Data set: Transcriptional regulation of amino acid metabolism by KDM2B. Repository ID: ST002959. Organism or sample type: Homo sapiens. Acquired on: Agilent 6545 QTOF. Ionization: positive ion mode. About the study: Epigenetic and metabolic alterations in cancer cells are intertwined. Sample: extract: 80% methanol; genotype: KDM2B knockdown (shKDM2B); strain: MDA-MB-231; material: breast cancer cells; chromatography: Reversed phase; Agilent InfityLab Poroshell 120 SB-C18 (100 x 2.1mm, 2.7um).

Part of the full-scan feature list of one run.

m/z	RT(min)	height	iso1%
636.5677	9.46	2.2e5	-
503.2681	9.46	2.2e5	95
636.3175	9.46	2.0e5	95
232.9889	9.46	1.4e5	-
607.3077	9.46	1.4e5	-
611.3062	9.46	1.4e5	-
172.9764	9.47	7.5e5	-
632.5700	9.47	3.4e5	51
166.9846	9.47	2.4e5	-
167.1064	9.47	2.0e5	-
181.0379	9.48	4.1e5	-
280.1751	9.48	3.9e5	-
245.1377	9.48	3.9e5	-
227.1273	9.48	2.0e5	-
702.6973	9.50	1.3e6	115
153.0907	9.50	2.5e5	-
288.1800	9.50	2.5e5	-
145.9895	9.50	2.0e5	-
370.1773	9.50	1.9e5	-
135.0802	9.51	6.5e5	-
325.1206	9.51	5.5e5	17
251.1846	9.51	2.4e5	-
139.1115	9.51	1.7e5	-
366.2011	9.52	1.3e6	22
371.1952	9.53	1.7e5	-
335.2214	9.54	1.3e6	29
101.0963	9.54	4.1e5	-
652.4118	9.54	4.0e5	36
326.7089	9.54	1.6e5	34
792.4518	9.54	1.6e5	81
107.0704	9.57	5.3e5	-
252.1967	9.57	4.7e5	-
486.1354	9.58	2.5e5	23
285.6003	9.58	2.3e5	-
292.1744	9.58	1.8e5	-
611.2728	9.59	6.5e5	62
619.2708	9.59	3.1e5	57
367.2448	9.59	1.9e5	40
381.1109	9.60	7.2e5	21
443.4081	9.60	3.2e5	57
358.2216	9.60	1.6e5	-
295.9407	9.61	9.2e5	61
285.2652	9.61	3.7e5	-
161.0957	9.61	2.8e5	-
775.4146	9.61	2.8e5	128
582.0649	9.61	2.6e5	36
288.1950	9.61	2.4e5	-
320.2058	9.61	2.3e5	20
581.8130	9.61	1.8e5	88
318.1899	9.62	5.5e5	17
375.0969	9.62	3.9e5	-
398.1737	9.62	2.6e5	21
1103.8494	9.62	2.4e5	-
369.1112	9.62	2.4e5	-
883.2822	9.62	2.3e5	-
316.2114	9.62	2.2e5	-
377.2331	9.62	2.1e5	45
883.0802	9.62	1.9e5	-
216.1952	9.62	1.7e5	-
390.2479	9.62	1.5e5	-
346.2221	9.64	3.8e5	19
335.1051	9.64	2.7e5	-
883.4834	9.64	2.0e5	-
711.3868	9.64	2.0e5	141
1103.5982	9.64	1.6e5	108
282.1325	9.66	1.1e6	16
237.0751	9.66	2.6e5	-
195.0865	9.67	6.1e5	-
262.1645	9.67	4.3e5	12
290.1950	9.67	3.5e5	-
213.1119	9.67	3.0e5	-
228.1356	9.67	2.3e5	-
167.1064	9.67	2.2e5	-
304.2111	9.67	1.6e5	-
181.0705	9.68	6.2e5	-
360.2367	9.68	3.0e5	-
290.5974	9.68	2.9e5	-
876.8794	9.68	1.6e5	81
418.2789	9.68	1.4e5	-
218.1380	9.69	2.2e5	-
163.0600	9.71	5.5e5	-
290.9314	9.72	1.8e5	-
513.1466	9.73	1.7e5	29
169.0854	9.77	8.1e5	-
232.1538	9.77	7.7e5	10
141.0905	9.77	4.0e5	-
113.0598	9.77	4.0e5	-
663.1290	9.77	3.1e5	-
204.1224	9.77	2.6e5	19
662.8805	9.77	1.8e5	103
208.1536	9.78	1.2e6	-
125.0959	9.78	6.3e5	10
246.2059	9.78	3.1e5	20
107.0856	9.78	1.7e5	-
357.2350	9.79	8.8e5	35
151.1115	9.79	7.4e5	-
131.1065	9.79	5.9e5	-
258.1696	9.79	4.4e5	13
93.0702	9.79	2.6e5	-
303.2270	9.79	2.2e5	-
186.1486	9.80	1.7e5	-
404.2639	9.81	2.3e5	22
153.1271	9.81	2.3e5	-
213.1589	9.81	1.5e5	-
893.4766	9.82	1.1e6	90
309.2279	9.82	7.5e5	16
211.0962	9.82	6.7e5	-
256.1533	9.82	4.7e5	-
887.8763	9.84	2.0e5	88
399.2458	9.85	1.5e5	41
139.0750	9.86	1.4e5	-
276.1796	9.87	3.7e5	9
229.1430	9.87	2.7e5	-
260.1849	9.88	6.7e5	11
555.2863	9.88	5.6e5	25
376.2327	9.88	4.7e5	-
215.1273	9.88	4.3e5	-
348.2012	9.88	2.6e5	20
197.1169	9.88	1.6e5	-
248.1483	9.91	2.6e5	-
485.3081	9.91	1.6e5	95
172.1521	9.92	6.7e5	-
217.1427	9.93	9.0e5	13
189.1115	9.93	5.6e5	-
203.1272	9.93	4.4e5	-
234.1697	9.93	1.8e5	-
400.1214	9.94	9.4e5	23
377.0438	9.94	6.8e5	22
486.0056	9.94	2.2e5	33
185.1166	9.94	1.9e5	-
162.9892	9.94	1.9e5	-
358.2216	9.94	1.5e5	-
868.1377	9.95	9.1e5	161
243.0867	9.95	5.4e5	-
296.0832	9.95	4.0e5	-
518.2598	9.95	2.9e5	52
153.0907	9.95	2.2e5	-
290.1589	9.98	3.0e5	18
183.1010	10.00	1.7e5	-
404.2273	10.00	1.5e5	-
379.2476	10.01	6.3e5	41
130.1588	10.03	2.3e5	-
552.2892	10.04	1.0e6	103
827.9299	10.04	2.7e5	75
86.0969	10.04	2.1e5	-
185.1643	10.06	2.6e5	-
658.4115	10.06	1.5e5	33
230.1746	10.07	3.4e5	-
195.1377	10.07	2.7e5	13
258.2060	10.07	2.4e5	-
213.1479	10.07	2.2e5	-
153.1271	10.08	1.9e5	-
190.1434	10.12	3.5e5	-
173.1168	10.12	2.2e5	-
218.1745	10.12	1.5e5	-
234.2058	10.13	2.9e5	-
288.1949	10.13	2.4e5	-
101.0963	10.14	4.5e5	-
83.0860	10.14	4.1e5	-
607.3447	10.14	1.5e5	34
478.1062	10.15	5.6e5	20
510.0446	10.15	1.6e5	24
167.0223	10.17	2.7e5	-
257.1379	10.17	1.6e5	-
297.0894	10.17	1.4e5	-
452.2019	10.18	2.2e5	20
180.1015	10.18	1.6e5	-
334.2213	10.19	5.0e5	-
86.0605	10.19	2.1e5	-
163.0750	10.20	1.5e6	12
450.1681	10.20	2.4e5	21
652.5848	10.21	4.4e5	43
262.1644	10.21	3.7e5	16
306.1907	10.21	3.5e5	12
652.3326	10.21	3.0e5	120
200.1641	10.21	2.7e5	-
656.5835	10.21	2.2e5	-
290.1953	10.21	2.2e5	16
111.0806	10.21	1.9e5	-
656.8322	10.21	1.8e5	-
241.1428	10.21	1.6e5	-
401.2606	10.23	3.4e5	45
304.2110	10.23	3.3e5	19
869.4420	10.23	2.5e5	144
251.0458	10.23	1.7e5	15
316.2113	10.23	1.6e5	-
300.1802	10.23	1.6e5	-
903.4479	10.24	3.8e5	78
249.1516	10.24	2.1e5	-
325.1210	10.24	1.8e5	21
193.1219	10.24	1.4e5	-
425.7839	10.25	5.9e5	51
486.1353	10.25	2.3e5	23
177.1481	10.25	1.5e5	-
402.2478	10.26	2.4e5	19
374.2163	10.26	2.2e5	20
465.2222	10.26	1.7e5	47
130.0497	10.27	8.5e5	-
781.7498	10.27	3.4e5	146
229.1907	10.27	2.2e5	-
940.4333	10.30	3.0e5	132
362.2159	10.31	4.3e5	-
143.1429	10.31	3.9e5	-
126.1276	10.31	2.8e5	-
129.1273	10.31	2.4e5	-
214.1907	10.31	2.4e5	-
340.2590	10.31	2.1e5	42
161.1534	10.31	1.6e5	-
334.1848	10.32	3.8e5	17
200.1831	10.36	1.9e5	-
241.2032	10.37	5.4e5	30
249.2428	10.37	2.0e5	-
335.0095	10.38	3.9e5	-
143.1064	10.38	1.6e5	-
812.6500	10.38	1.5e5	-
139.1115	10.38	1.4e5	-
454.1097	10.39	2.0e5	24
86.0605	10.39	2.0e5	-
423.2743	10.41	2.7e5	44
203.1272	10.41	2.0e5	-
392.2276	10.43	3.4e5	21
111.0805	10.43	1.9e5	-
189.1115	10.43	1.6e5	-
456.1240	10.44	1.0e6	25
177.1479	10.44	4.2e5	-
420.2584	10.44	3.2e5	-
810.0634	10.44	2.2e5	110
222.2059	10.44	1.8e5	-
304.1745	10.45	1.8e5	-
264.1433	10.47	2.9e5	-
271.2375	10.47	1.8e5	-
285.2160	10.47	1.5e5	-
233.1643	10.50	1.8e5	-
394.2062	10.51	3.3e5	18
735.3612	10.52	6.3e5	135
227.1744	10.53	2.8e5	-
740.6946	10.53	1.5e5	125
771.4362	10.56	1.1e6	91
316.2114	10.56	2.0e5	-
203.1210	10.56	1.9e5	-
165.9877	10.56	1.4e5	-
217.1366	10.57	2.5e5	-
994.7861	10.57	1.9e5	111
330.2266	10.57	1.8e5	-
445.2871	10.60	1.9e5	45
260.1849	10.61	3.3e5	10
131.0853	10.61	1.8e5	-
139.0750	10.61	1.8e5	-
191.1536	10.61	1.6e5	-
304.2110	10.63	3.0e5	14
448.2899	10.63	2.9e5	35
242.1743	10.66	7.1e5	14
287.2322	10.66	4.3e5	-
353.0473	10.66	2.0e5	19
689.3508	10.67	6.6e5	50
918.4636	10.67	3.7e5	146
177.1479	10.67	3.4e5	-
163.1326	10.67	2.2e5	-
222.2059	10.67	1.7e5	-
689.1000	10.69	4.8e5	136
693.3484	10.69	1.5e5	102
693.0983	10.69	1.5e5	127
201.1479	10.69	1.5e5	-
191.1272	10.70	1.9e5	-
197.1280	10.70	1.6e5	-
494.2231	10.72	2.6e5	24
261.2169	10.74	1.1e6	-
227.1274	10.74	2.9e5	-
205.1330	10.74	1.5e5	-
198.1485	10.76	9.4e5	-
230.1746	10.76	3.2e5	-
456.1241	10.77	1.0e6	-
183.1487	10.77	4.5e5	11
467.3006	10.77	1.8e5	50
666.8801	10.78	8.1e5	79
277.1278	10.78	3.1e5	-
737.8782	10.78	2.5e5	86
294.1537	10.78	1.6e5	-
322.1850	10.79	5.2e5	16
334.1848	10.79	2.4e5	20
396.8002	10.79	2.0e5	40
160.0051	10.80	4.9e5	-
350.2164	10.80	4.6e5	17
131.0102	10.80	1.4e5	-
255.1694	10.83	2.6e5	16
920.5054	10.83	1.5e5	146
690.8837	10.84	2.8e5	69
690.6319	10.84	2.2e5	126
472.2314	10.85	5.4e5	44
91.0565	10.85	3.0e5	-
153.1271	10.85	1.9e5	-
144.1381	10.89	1.4e5	-
147.1376	10.90	3.0e5	-
185.1531	10.90	2.9e5	-
200.1639	10.91	3.8e5	-
819.4832	10.91	2.1e5	83
489.3130	10.92	1.6e5	58
478.1064	10.93	7.3e5	18
297.0895	10.93	4.2e5	15
501.1834	10.93	1.6e5	-
472.1200	10.94	4.5e5	16
510.0448	10.94	2.8e5	19
864.4869	10.94	2.6e5	88
372.2396	10.94	1.6e5	-
352.1321	10.96	8.9e5	21
404.2639	10.96	2.1e5	29
528.1794	10.96	2.0e5	-
357.0867	10.96	1.8e5	-
219.0467	10.97	1.5e6	13
264.1047	10.97	1.2e6	15
340.2219	10.97	5.1e5	38
420.3187	10.97	3.0e5	-
425.1369	10.97	2.5e5	21
211.1325	10.97	1.6e5	-
251.0732	10.97	1.5e5	-
823.4349	10.98	1.8e5	54
191.1536	10.98	1.6e5	-
364.2316	10.99	1.7e5	19
388.2323	11.00	1.7e5	-
117.0910	11.04	1.1e6	-
118.0862	11.04	5.4e5	-
220.1538	11.04	3.2e5	-
231.1582	11.04	1.8e5	-
131.0101	11.04	1.4e5	-
663.8590	11.06	1.3e6	44
884.4736	11.06	9.8e5	149
663.6092	11.06	9.6e5	94
233.1162	11.06	3.8e5	-
227.1273	11.07	4.3e5	-
185.1530	11.07	3.3e5	-
167.1426	11.07	2.2e5	-
202.1798	11.09	5.9e5	-
299.2317	11.09	3.5e5	-
425.1368	11.09	3.2e5	19
144.1381	11.09	1.8e5	-
243.1585	11.12	3.2e5	-
229.1430	11.12	3.2e5	-
274.2005	11.13	5.3e5	16
235.1686	11.13	1.8e5	-
292.1742	11.17	1.8e5	-
255.1694	11.18	1.1e6	13
204.1224	11.19	8.9e5	11
113.0598	11.19	8.4e5	-
196.1328	11.20	5.7e5	-
224.1639	11.20	1.9e5	-
220.1539	11.22	1.1e6	10
217.1427	11.22	3.5e5	-
416.2654	11.22	2.1e5	20
248.1848	11.22	1.5e5	-
231.1583	11.23	8.1e5	-
260.1849	11.23	5.9e5	13
203.1272	11.23	4.4e5	-
183.1009	11.23	1.6e5	-
225.1091	11.23	1.4e5	-
150.0151	11.23	1.4e5	-
463.2066	11.25	3.0e5	-
276.2163	11.25	1.9e5	-
508.2645	11.25	1.5e5	-
316.2113	11.25	1.5e5	-
137.0958	11.26	2.6e5	-
295.0961	11.26	2.4e5	26
766.7749	11.26	1.5e5	-
1014.5396	11.26	1.4e5	106
699.8837	11.29	4.6e5	76
365.2541	11.31	2.8e5	-
337.2226	11.31	2.1e5	-
131.0101	11.31	1.4e5	-
183.1489	11.35	6.5e5	11
276.1796	11.35	4.8e5	9
304.2110	11.35	2.7e5	-
255.1587	11.35	2.0e5	-
241.1428	11.35	1.6e5	-
665.4211	11.35	1.5e5	41
798.8278	11.35	1.4e5	-
816.0332	11.36	2.2e5	-
1020.0429	11.38	3.7e5	-
1019.7900	11.38	3.6e5	88
184.9852	11.38	3.1e5	-
157.1220	11.38	2.9e5	-
1020.5432	11.38	2.1e5	-
816.4368	11.38	2.1e5	-
910.1615	11.38	1.6e5	-
235.1438	11.39	4.6e5	-
816.2352	11.39	2.8e5	12
873.9220	11.39	1.7e5	-
910.0518	11.39	1.7e5	-
745.0423	11.39	1.7e5	-
243.2061	11.40	8.3e5	-
819.1459	11.40	3.7e5	-
390.2478	11.40	2.0e5	-
873.6709	11.40	1.6e5	82
1023.6806	11.40	1.5e5	-
207.1375	11.42	2.0e5	-
819.2470	11.42	2.0e5	-
779.7898	11.42	1.7e5	-
87.0808	11.43	1.2e6	-
183.1348	11.43	7.2e5	-
206.2111	11.43	6.9e5	-
119.1065	11.43	4.6e5	-
959.8738	11.43	4.3e5	-
